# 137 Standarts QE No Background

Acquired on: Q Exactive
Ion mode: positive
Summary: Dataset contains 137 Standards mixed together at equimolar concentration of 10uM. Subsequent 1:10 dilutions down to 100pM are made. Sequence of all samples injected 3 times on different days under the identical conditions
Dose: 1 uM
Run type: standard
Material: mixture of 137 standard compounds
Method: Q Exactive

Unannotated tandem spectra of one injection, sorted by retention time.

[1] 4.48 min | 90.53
#,m/e,Height [%]
1,79.019,100
2,84.946,7
3,87.005,6
4,88.005,69

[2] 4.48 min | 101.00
#,m/e,Height [%]
1,77.997,7
2,82.012,12
3,83.050,100
4,83.086,3
5,86.004,7
6,87.002,17
7,89.002,7
8,101.004,9

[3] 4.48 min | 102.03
#,m/e,Height [%]
1,79.019,100
2,84.053,6
3,88.024,23

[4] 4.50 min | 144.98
#,m/e,Height [%]
1,75.027,10
2,77.006,5
3,79.022,17
4,93.037,9
5,95.016,6
6,103.956,10
7,121.966,100
8,122.020,15

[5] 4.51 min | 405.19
#,m/e,Height [%]
1,122.097,23
2,304.068,8
3,333.096,5
4,344.100,100
5,348.059,4
6,361.128,5
7,387.104,9
8,388.092,4

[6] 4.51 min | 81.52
#,m/e,Height [%]
1,79.019,100
2,79.055,92

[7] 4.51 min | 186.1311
#,m/e,Height [%]
1,75.027,31
2,77.006,9
3,79.022,19
4,89.042,5
5,93.037,21
6,95.016,8
7,107.053,8
8,121.068,6
9,127.094,18
10,145.104,34
11,163.115,100
12,181.126,4

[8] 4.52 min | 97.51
#,m/e,Height [%]
1,76.999,41
2,79.022,6
3,79.055,4
4,86.004,100
5,95.009,21

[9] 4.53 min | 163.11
#,m/e,Height [%]
1,80.946,14
2,84.960,50
3,98.956,5
4,102.971,4
5,116.967,23
6,139.982,100
7,163.112,4

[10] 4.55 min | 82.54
#,m/e,Height [%]
1,75.032,8
2,80.035,100
3,80.058,8

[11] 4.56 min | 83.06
#,m/e,Height [%]
1,80.035,44
2,83.061,100

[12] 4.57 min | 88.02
#,m/e,Height [%]
1,76.999,51
2,77.989,4
3,79.022,3
4,86.004,100
5,88.022,13

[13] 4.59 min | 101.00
#,m/e,Height [%]
1,77.997,3
2,82.012,3
3,83.050,100
4,84.090,3
5,87.002,5
6,89.003,5
7,98.008,3
8,101.004,16

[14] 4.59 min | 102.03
#,m/e,Height [%]
1,79.019,100
2,84.053,4
3,88.024,30
4,97.007,3

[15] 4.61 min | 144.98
#,m/e,Height [%]
1,75.027,9
2,77.006,5
3,79.022,19
4,93.037,10
5,95.017,6
6,103.956,11
7,121.967,100
8,122.020,12

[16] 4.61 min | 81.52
#,m/e,Height [%]
1,79.019,100
2,79.055,82

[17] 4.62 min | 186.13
#,m/e,Height [%]
1,75.027,34
2,77.006,11
3,79.022,19
4,89.042,4
5,93.037,21
6,95.017,9
7,107.053,10
8,121.068,5
9,127.094,19
10,145.104,36
11,163.115,100
12,181.126,5

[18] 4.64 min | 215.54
#,m/e,Height [%]
1,98.024,20
2,107.050,5
3,114.038,29
4,116.053,13
5,122.009,3
6,127.016,4
7,131.015,10
8,142.032,46
9,148.007,8
10,151.007,10
11,153.027,3
12,153.981,6
13,157.012,58
14,160.043,9
15,166.017,100
16,169.017,16
17,171.993,8
18,172.009,7
19,187.028,8
20,190.021,8
21,204.034,7
22,213.039,4

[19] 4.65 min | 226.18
#,m/e,Height [%]
1,79.055,5
2,81.071,25
3,83.086,22
4,93.070,11
5,95.086,20
6,97.065,8
7,97.102,18
8,100.076,7
9,107.086,19
10,109.102,7
11,110.097,6
12,111.081,9
13,114.092,9
14,121.102,20
15,123.118,5
16,124.112,8
17,125.096,6
18,135.117,7
19,138.128,8
20,163.148,42
21,173.133,14
22,180.175,100
23,181.158,14
24,190.159,5
25,198.185,12
26,208.170,8
27,226.180,91

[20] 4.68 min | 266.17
#,m/e,Height [%]
1,95.074,3
2,109.071,6
3,158.976,3
4,224.057,4
5,244.068,4
6,245.077,100
7,255.008,3
8,266.172,8

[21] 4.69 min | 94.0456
#,m/e,Height [%]
1,80.035,100
2,82.015,61
3,91.002,12
4,92.000,17

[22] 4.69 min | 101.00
#,m/e,Height [%]
1,82.012,9
2,83.050,100
3,86.004,3
4,87.002,8
5,89.003,8
6,101.004,7

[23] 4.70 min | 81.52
#,m/e,Height [%]
1,79.019,100
2,79.055,80

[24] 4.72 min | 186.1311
#,m/e,Height [%]
1,75.027,27
2,77.006,10
3,79.022,29
4,93.037,26
5,95.017,12
6,107.053,8
7,121.068,5
8,127.094,12
9,145.104,33
10,163.115,100
11,181.126,5

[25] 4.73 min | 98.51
#,m/e,Height [%]
1,77.999,16
2,79.055,4
3,81.070,15
4,87.005,100
5,90.948,9
6,96.010,6

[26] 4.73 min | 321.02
#,m/e,Height [%]
1,229.053,7
2,265.029,4
3,275.014,100
4,303.009,47
5,321.019,13

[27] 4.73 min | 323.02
#,m/e,Height [%]
1,229.053,4
2,231.050,4
3,267.026,4
4,277.011,100
5,305.006,48
6,323.016,12

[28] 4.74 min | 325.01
#,m/e,Height [%]
1,231.050,7
2,269.024,3
3,279.008,100
4,307.003,46
5,325.014,11

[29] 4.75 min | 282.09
#,m/e,Height [%]
1,91.055,2
2,235.086,1
3,236.094,4
4,254.093,1
5,268.084,13
6,282.087,100

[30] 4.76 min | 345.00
#,m/e,Height [%]
1,227.813,15
2,326.988,73
3,344.999,100

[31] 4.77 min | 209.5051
#,m/e,Height [%]
1,113.965,7
2,139.040,5
3,151.939,5
4,166.177,6
5,168.078,8
6,188.992,26
7,197.997,100
8,207.003,90

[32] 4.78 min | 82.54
#,m/e,Height [%]
1,78.952,7
2,80.035,100

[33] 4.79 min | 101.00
#,m/e,Height [%]
1,77.997,4
2,82.012,4
3,83.050,100
4,83.086,4
5,87.002,10
6,89.002,15
7,101.004,8

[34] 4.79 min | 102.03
#,m/e,Height [%]
1,79.019,100
2,84.053,3
3,88.024,27
4,91.002,4

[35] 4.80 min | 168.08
#,m/e,Height [%]
1,75.110,1
2,84.960,4
3,101.108,11
4,116.966,3
5,139.982,3
6,168.078,100

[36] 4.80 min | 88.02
#,m/e,Height [%]
1,76.999,45
2,77.988,5
3,79.022,9
4,85.007,7
5,86.004,100
6,88.022,22

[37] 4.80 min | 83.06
#,m/e,Height [%]
1,80.035,10
2,83.061,100

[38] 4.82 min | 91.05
#,m/e,Height [%]
1,77.014,8
2,79.019,100
3,88.005,79
4,88.024,29
5,89.003,100

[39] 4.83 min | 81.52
#,m/e,Height [%]
1,79.019,100
2,79.055,75

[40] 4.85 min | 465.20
#,m/e,Height [%]
1,84.081,3
2,122.097,100
3,151.075,14
4,165.091,4
5,189.092,10
6,234.121,5
7,244.096,3
8,307.178,4
9,307.679,12
10,327.158,4
11,343.144,4
12,375.170,5
